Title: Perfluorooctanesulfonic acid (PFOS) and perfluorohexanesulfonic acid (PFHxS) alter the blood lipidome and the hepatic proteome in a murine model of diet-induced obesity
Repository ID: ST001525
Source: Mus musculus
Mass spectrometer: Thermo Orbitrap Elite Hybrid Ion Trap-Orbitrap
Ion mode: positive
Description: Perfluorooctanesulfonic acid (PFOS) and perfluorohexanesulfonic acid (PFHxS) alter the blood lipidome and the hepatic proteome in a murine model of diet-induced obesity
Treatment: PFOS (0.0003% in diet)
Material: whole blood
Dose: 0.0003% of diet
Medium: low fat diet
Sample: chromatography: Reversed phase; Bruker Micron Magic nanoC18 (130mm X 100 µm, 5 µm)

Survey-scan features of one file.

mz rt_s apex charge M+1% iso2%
419.277 2438 1.5e4 1 19 -
463.302 2438 1.2e4 1 32 -
425.215 2438 9.3e3 - - -
375.250 2438 6.3e3 1 20 -
397.295 2438 1.4e3 - - -
354.645 2438 1.2e3 - - -
355.347 2438 1.1e3 - - -
354.788 2438 9.7e2 - - -
355.365 2441 9.7e2 - - -
354.614 2441 8.8e2 - - -
381.298 2441 8.3e2 - - -
354.634 2442 9.7e2 - - -
355.504 2442 9.6e2 - - -
355.358 2442 9.5e2 - - -
355.571 2442 8.2e2 - - -
355.395 2447 1.6e3 - - -
712.145 2450 1.6e3 - - -
354.607 2451 1.8e3 - - -
383.141 2454 1.8e4 1 20 -
709.147 2454 1.2e4 1 54 29
526.328 2454 4.3e3 - - -
354.649 2454 1.8e3 - - -
472.097 2454 1.3e3 - - -
471.329 2454 8.7e2 - - -
385.293 2457 5.4e3 - - -
469.098 2457 1.0e3 - - -
427.304 2457 1.0e3 - - -
361.067 2457 8.1e2 - - -
651.143 2469 1.7e4 1 61 33
637.091 2469 1.5e4 - - -
487.360 2469 1.1e4 1 29 -
725.162 2469 9.8e3 1 52 32
531.385 2469 8.5e3 1 36 -
399.309 2469 8.5e3 1 26 -
420.993 2469 8.4e3 - - -
968.246 2469 8.3e3 - - -
711.126 2469 7.7e3 1 59 30
449.113 2469 7.6e3 - - -
784.583 2469 6.8e3 - - -
949.217 2469 6.1e3 1 77 -
1227.299 2469 5.7e3 - - -
639.089 2469 5.1e3 - - -
575.411 2469 5.1e3 1 56 -
619.437 2469 4.9e3 - - -
580.123 2469 4.8e3 - - -
800.182 2469 4.7e3 1 74 -
1005.241 2469 4.7e3 1 68 -
1223.343 2469 4.7e3 - - -
931.221 2469 4.6e3 - - -
732.551 2469 3.5e3 - - -
434.087 2469 3.5e3 - - -
389.305 2469 3.3e3 - - -
681.133 2469 3.1e3 - - -
1154.277 2469 3.0e3 - - -
1055.296 2469 2.9e3 - - -
663.464 2469 2.9e3 - - -
435.078 2469 2.8e3 - - -
768.551 2469 2.7e3 - - -
354.742 2469 2.5e3 - - -
857.183 2469 2.4e3 - - -
787.125 2469 2.3e3 - - -
517.370 2469 2.2e3 - - -
355.424 2469 2.0e3 - - -
355.362 2469 2.0e3 - - -
354.564 2469 1.8e3 - - -
354.712 2469 1.8e3 - - -
355.385 2469 1.7e3 - - -
354.769 2469 1.6e3 - - -
414.063 2469 1.5e3 - - -
354.728 2469 1.5e3 - - -
355.410 2469 1.5e3 - - -
443.334 2473 1.2e4 1 31 -
475.039 2473 3.9e3 1 38 -
655.120 2473 2.8e3 - - -
355.544 2473 1.5e3 - - -
741.193 2477 1.9e4 1 68 -
447.099 2477 1.7e4 1 20 18
369.351 2477 1.6e4 1 21 -
595.136 2477 1.4e4 1 48 34
628.193 2477 1.3e4 1 51 34
593.155 2477 1.2e4 1 49 34
667.175 2477 8.7e3 1 49 34
369.085 2477 8.1e3 - - -
653.123 2477 6.5e3 - - -
565.053 2477 6.5e3 - - -
521.117 2477 6.3e3 - - -
545.077 2477 5.5e3 - - -
555.175 2477 5.3e3 1 51 -
467.101 2477 4.5e3 - - -
595.582 2477 4.2e3 - - -
471.097 2477 4.1e3 - - -
355.468 2477 3.5e3 - - -
355.332 2477 3.5e3 - - -
639.070 2477 3.3e3 - - -
457.083 2477 3.2e3 - - -
354.806 2477 3.1e3 - - -
433.065 2477 3.0e3 - - -
354.192 2477 2.9e3 - - -
415.357 2477 2.9e3 - - -
565.565 2477 2.7e3 - - -
536.164 2477 2.4e3 - - -
478.997 2477 2.4e3 - - -
403.018 2477 2.3e3 - - -
567.068 2477 2.1e3 - - -
355.572 2477 1.9e3 - - -
354.596 2477 1.8e3 - - -
610.984 2477 1.8e3 - - -
354.627 2477 1.7e3 - - -
355.514 2477 1.7e3 - - -
707.490 2477 1.6e3 - - -
377.326 2477 1.6e3 - - -
356.334 2477 1.6e3 - - -
502.141 2477 1.6e3 - - -
507.065 2477 1.6e3 - - -
981.277 2477 1.5e3 - - -
355.398 2477 1.5e3 - - -
567.050 2477 1.5e3 - - -
523.114 2477 1.5e3 - - -
577.089 2477 1.5e3 - - -
859.182 2477 1.4e3 - - -
494.049 2477 1.3e3 - - -
354.581 2477 1.2e3 - - -
354.572 2477 1.2e3 - - -
399.326 2477 1.2e3 - - -
746.604 2477 1.2e3 - - -
639.627 2481 1.5e4 1 50 -
609.987 2481 2.7e3 - - -
355.481 2481 1.7e3 - - -
355.373 2481 1.3e3 - - -
404.944 2486 1.1e3 - - -
409.115 2490 4.4e3 - - -
395.063 2490 2.6e3 - - -
355.500 2490 1.9e3 - - -
729.140 2490 1.1e3 - - -
373.350 2491 7.8e2 - - -
383.044 2491 7.4e2 - - -
561.396 2494 1.4e3 - - -
473.344 2497 2.5e3 - - -
354.656 2497 1.5e3 - - -
525.179 2500 1.5e4 - - -
354.676 2500 2.8e3 - - -
355.597 2500 1.7e3 - - -
355.377 2503 1.6e3 - - -
354.775 2510 2.1e3 - - -
354.551 2510 1.0e3 - - -
1338.341 2510 8.9e2 - - -
834.599 2510 7.9e2 - - -
485.112 2512 8.4e3 - - -
411.173 2512 3.6e3 - - -
355.555 2512 1.6e3 - - -
354.795 2512 1.4e3 - - -
355.349 2512 1.1e3 - - -
400.312 2512 9.3e2 - - -
354.622 2517 2.2e3 - - -
354.668 2517 1.8e3 - - -
353.268 2517 1.6e3 - - -
430.389 2517 9.3e2 - - -
714.089 2517 9.0e2 - - -
399.309 2518 4.7e3 - - -
453.140 2518 2.9e3 - - -
355.496 2518 1.1e3 - - -
1150.322 2518 9.7e2 - - -
559.516 2524 9.3e2 - - -
413.324 2524 9.2e2 - - -
771.077 2524 8.3e2 - - -
411.097 2528 1.4e3 - - -
639.627 2532 2.0e4 1 50 10
369.352 2532 1.3e4 - - -
595.582 2532 4.2e3 1 46 -
354.730 2532 4.1e3 - - -
355.415 2532 3.9e3 - - -
355.334 2532 3.6e3 1 37 -
529.137 2532 3.3e3 1 37 -
565.565 2532 3.0e3 - - -
354.685 2532 2.6e3 - - -
519.523 2532 2.5e3 - - -
626.038 2532 2.0e3 - - -
384.334 2532 2.0e3 - - -
367.336 2532 1.9e3 - - -
551.502 2532 1.8e3 - - -
915.192 2532 1.7e3 - - -
405.961 2532 1.5e3 - - -
356.532 2532 1.5e3 - - -
932.223 2532 1.3e3 - - -
399.326 2532 1.3e3 - - -
577.518 2532 1.3e3 - - -
354.477 2532 1.1e3 - - -
857.184 2537 1.0e3 - - -
684.007 2538 1.0e3 - - -
355.479 2540 4.0e3 - - -
439.203 2540 3.5e3 - - -
355.420 2540 2.7e3 - - -
784.584 2540 2.1e3 - - -
370.122 2540 1.9e3 - - -
367.376 2540 1.9e3 - - -
603.156 2540 1.7e3 - - -
619.438 2540 1.6e3 - - -
909.258 2540 1.4e3 - - -
755.152 2540 1.2e3 - - -
821.553 2540 1.1e3 - - -
355.528 2544 2.6e3 - - -
355.402 2544 2.5e3 - - -
355.626 2544 1.6e3 - - -
444.104 2544 1.5e3 - - -
354.520 2544 1.5e3 - - -
778.029 2544 1.3e3 - - -
616.176 2544 1.3e3 - - -
429.614 2544 1.3e3 - - -
429.601 2544 1.2e3 - - -
429.533 2544 1.0e3 - - -
354.192 2548 6.7e3 - - -
354.682 2548 4.2e3 - - -
355.532 2548 4.1e3 - - -
354.797 2548 3.9e3 - - -
355.367 2548 3.4e3 - - -
355.410 2548 2.6e3 - - -
355.459 2548 2.4e3 - - -
355.580 2548 2.2e3 - - -
515.355 2548 2.0e3 - - -
360.062 2550 1.3e4 - - -
433.089 2550 1.3e4 - - -
375.102 2550 7.7e3 - - -
354.806 2550 5.2e3 - - -
355.524 2550 5.0e3 - - -
355.516 2550 4.2e3 - - -
354.611 2550 3.7e3 - - -
354.623 2550 3.7e3 - - -
354.724 2550 3.5e3 - - -
354.714 2550 3.5e3 - - -
355.371 2550 3.4e3 - - -
471.329 2550 3.2e3 - - -
354.705 2550 3.0e3 - - -
355.571 2550 3.0e3 - - -
354.574 2550 3.0e3 - - -
354.593 2550 2.8e3 - - -
355.637 2550 2.8e3 - - -
355.543 2550 2.8e3 - - -
355.663 2550 2.6e3 - - -
355.723 2550 2.5e3 - - -
355.616 2550 2.3e3 - - -
427.304 2550 2.2e3 - - -
354.565 2550 1.6e3 - - -
354.502 2550 1.6e3 - - -
428.740 2550 1.5e3 - - -
355.643 2550 1.3e3 - - -
355.469 2554 4.3e3 - - -
355.475 2554 3.4e3 - - -
354.653 2554 3.2e3 - - -
355.597 2554 3.1e3 - - -
355.451 2554 2.9e3 - - -
354.785 2554 2.9e3 - - -
355.492 2554 2.8e3 - - -
355.584 2554 2.7e3 - - -
355.557 2554 2.7e3 - - -
354.688 2554 2.6e3 - - -
354.663 2554 2.5e3 - - -
856.472 2554 2.1e3 - - -
354.588 2554 1.7e3 - - -
355.348 2556 3.8e3 3 44 -
355.537 2556 3.7e3 - - -
354.755 2556 3.0e3 - - -
354.597 2556 2.7e3 - - -
554.174 2557 6.2e3 1 40 -
355.436 2557 5.0e3 - - -
355.404 2557 4.9e3 - - -
354.698 2557 4.7e3 - - -
355.441 2557 4.5e3 - - -
355.456 2557 4.1e3 - - -
354.636 2557 3.8e3 - - -
354.542 2557 3.5e3 - - -
354.693 2557 3.4e3 - - -
354.647 2557 3.2e3 - - -
355.500 2557 3.1e3 - - -
355.377 2557 3.0e3 - - -
355.384 2557 2.9e3 - - -
354.763 2557 2.8e3 - - -
354.555 2557 2.7e3 - - -
355.606 2557 2.7e3 - - -
354.707 2559 5.2e3 - - -
354.617 2559 2.8e3 - - -
355.521 2559 1.9e3 - - -
374.080 2561 8.9e3 - - -
355.333 2561 4.9e3 - - -
355.550 2561 3.7e3 - - -
354.718 2561 3.6e3 - - -
429.373 2561 3.2e3 - - -
355.362 2561 3.0e3 - - -
531.101 2561 2.8e3 - - -
355.563 2561 2.5e3 - - -
577.089 2561 2.1e3 - - -
765.154 2565 1.9e4 - - -
734.567 2565 1.9e4 1 38 -
786.599 2565 1.7e4 1 50 -
630.191 2565 1.6e4 1 53 -
638.092 2565 1.6e4 1 66 27
1263.323 2565 1.5e4 - - -
760.199 2565 1.4e4 1 64 44
534.969 2565 1.3e4 - - -
401.021 2565 1.2e4 - - -
799.181 2565 1.2e4 - - -
850.249 2565 1.2e4 1 86 -
782.186 2565 1.2e4 - - -
383.331 2565 1.1e4 1 39 -
467.102 2565 1.1e4 - - -
783.184 2565 1.0e4 1 39 -
596.154 2565 9.2e3 - - -
808.583 2565 8.8e3 1 69 -
767.152 2565 8.7e3 - - -
443.104 2565 8.6e3 - - -
565.053 2565 8.6e3 1 41 32
639.070 2565 8.2e3 - - -
925.269 2565 8.1e3 - - -
366.373 2565 8.0e3 - - -
711.111 2565 7.7e3 - - -
565.565 2565 7.6e3 1 33 -
443.334 2565 7.6e3 - - -
575.411 2565 7.4e3 - - -
487.359 2565 7.3e3 - - -
1220.343 2565 7.0e3 1 86 -
776.230 2565 6.7e3 1 72 -
608.987 2565 6.7e3 1 55 43
697.058 2565 6.6e3 - - -
669.154 2565 6.5e3 1 63 -
385.235 2565 6.2e3 - - -
655.120 2565 6.0e3 - - -
679.154 2565 6.0e3 1 40 -
801.179 2565 5.9e3 - - -
531.385 2565 5.9e3 - - -
785.145 2565 5.9e3 1 41 31
461.950 2565 5.8e3 - - -
491.035 2565 5.7e3 - - -
619.437 2565 5.4e3 - - -
457.083 2565 5.4e3 - - -
727.142 2565 5.2e3 1 66 49
806.567 2565 5.1e3 - - -
545.114 2565 4.8e3 - - -
397.117 2565 4.7e3 - - -
745.191 2565 4.6e3 - - -
369.990 2565 4.6e3 - - -
462.948 2565 4.5e3 - - -
663.465 2565 4.3e3 - - -
457.349 2565 4.0e3 - - -
1096.256 2565 3.9e3 1 82 -
909.236 2565 3.9e3 - - -
501.376 2565 3.7e3 - - -
691.712 2565 3.7e3 - - -
1169.276 2565 3.7e3 - - -
433.046 2565 3.6e3 - - -
834.217 2565 3.4e3 - - -
478.997 2565 3.4e3 - - -
551.502 2565 3.4e3 - - -
355.509 2565 3.3e3 - - -
1074.306 2565 3.3e3 - - -
641.069 2565 3.2e3 - - -
403.018 2565 3.1e3 - - -
616.175 2565 3.1e3 - - -
1118.282 2565 3.0e3 - - -
581.121 2565 3.0e3 - - -
1024.237 2565 3.0e3 - - -
844.067 2565 2.9e3 - - -
545.402 2565 2.9e3 - - -
402.989 2565 2.9e3 - - -
354.582 2565 2.7e3 - - -
1295.362 2565 2.7e3 - - -
435.086 2565 2.7e3 - - -
859.163 2565 2.4e3 - - -
519.101 2565 2.4e3 - - -
787.108 2565 2.4e3 - - -
713.108 2565 2.4e3 - - -
469.328 2565 2.3e3 - - -
802.161 2565 2.2e3 - - -
810.599 2569 1.8e4 1 49 16
788.615 2569 1.7e4 1 66 21
369.086 2569 1.1e4 1 21 -
619.096 2569 9.9e3 1 48 49
595.583 2569 9.1e3 1 43 -
603.155 2569 7.1e3 1 43 -
373.350 2569 4.6e3 - - -
519.523 2569 3.6e3 - - -
931.202 2569 3.4e3 1 85 -
399.399 2569 3.0e3 - - -
411.096 2569 2.8e3 - - -
1301.316 2569 2.8e3 - - -
754.615 2569 2.6e3 - - -
755.514 2569 2.5e3 2 111 -
449.121 2569 2.1e3 - - -
732.552 2569 1.5e3 - - -
354.778 2573 2.6e3 - - -
363.250 2573 2.4e3 - - -
413.324 2584 6.1e3 - - -
814.630 2584 3.8e3 - - -
354.767 2584 2.3e3 - - -
536.164 2584 2.2e3 - - -
546.115 2584 1.7e3 - - -
906.257 2595 2.0e4 1 92 52
783.165 2595 2.0e4 1 63 41
1077.260 2595 1.7e4 1 103 85
766.155 2595 1.3e4 - - -
1300.319 2595 1.1e4 - - -
469.117 2595 9.2e3 1 21 -
